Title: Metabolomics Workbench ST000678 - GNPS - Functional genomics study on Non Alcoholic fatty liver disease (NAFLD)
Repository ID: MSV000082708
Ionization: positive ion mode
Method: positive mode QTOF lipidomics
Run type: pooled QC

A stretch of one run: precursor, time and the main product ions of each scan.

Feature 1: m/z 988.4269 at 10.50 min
Peak m/z,Relative intensity
988.4296,999
906.7736,129
906.7435,112
88.1130,86
907.5334,44
930.7982,29
893.5056,18
830.7187,14
971.6284,12
952.9999,11
89.1153,10
971.7947,9
930.7786,6
925.5287,6

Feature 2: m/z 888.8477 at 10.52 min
Peak m/z,Relative intensity
589.5177,999
601.5178,841
591.5327,833
603.5334,326
615.5346,214
871.7729,198
575.5034,150
587.5014,91
577.5168,60
263.2372,37
853.7621,34

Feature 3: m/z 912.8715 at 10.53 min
Peak m/z,Relative intensity
894.8643,999
632.6317,893
591.5300,704
895.7623,449
615.5336,234
264.2689,216
565.5202,210
589.5261,203
630.6169,190
625.5162,186
614.6190,170
613.5129,169
830.7172,168
639.5353,140

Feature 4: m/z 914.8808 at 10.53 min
Peak m/z,Relative intensity
615.5329,999
617.5477,810
601.5168,752
897.7851,395
627.5291,187
603.5334,129
634.6437,114
589.5164,101
591.5345,98
629.5496,91
632.6342,85
896.8836,75
599.4995,67
879.7759,49

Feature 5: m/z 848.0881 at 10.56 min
Peak m/z,Relative intensity
549.4818,999
575.5042,861
577.5245,448
551.4919,365
830.7423,215
812.8192,142
239.2450,135
574.4686,89
549.5154,87

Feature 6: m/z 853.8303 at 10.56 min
Peak m/z,Relative intensity
579.5254,999
580.5286,879
553.5098,569
578.5220,519
554.5125,400
552.5059,355
551.4999,136
577.5190,126
608.5636,30

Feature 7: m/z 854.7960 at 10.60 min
Peak m/z,Relative intensity
854.7928,999
580.5278,210
581.5309,143
579.5223,139
553.5107,105
554.5133,103
555.5165,74
552.5065,61
578.5159,45
551.4861,12
524.4733,11
582.5383,11
609.5606,10
525.4871,7

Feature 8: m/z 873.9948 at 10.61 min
Peak m/z,Relative intensity
576.5052,999
575.4991,739
600.5004,739
856.7446,428
601.5151,387
599.5032,352
577.5189,293
578.5314,165
602.5306,149
574.4964,144
856.7145,142
573.4778,135
603.5350,116
577.4971,115

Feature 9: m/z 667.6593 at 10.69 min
Peak m/z,Relative intensity
370.3554,999
369.3517,781
161.1329,39
147.1171,35

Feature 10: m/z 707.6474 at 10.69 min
Peak m/z,Relative intensity
707.6376,999
671.5813,215
59.0628,214
672.6851,59
384.3643,44
690.7401,40

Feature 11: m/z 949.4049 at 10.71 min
Peak m/z,Relative intensity
949.3992,999
644.9365,210
645.9470,156
612.8718,118
613.8858,78
644.9597,71
301.1430,56
604.5369,44
612.9050,42
631.5746,40
603.5408,39
605.5398,36
671.5582,31
629.5424,29

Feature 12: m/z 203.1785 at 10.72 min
Peak m/z,Relative intensity
203.1801,999
95.0892,256
67.0615,230
161.9679,191
102.0919,189
101.0076,113
82.9963,102
186.1128,102
77.0369,99
161.1445,95
151.0789,46
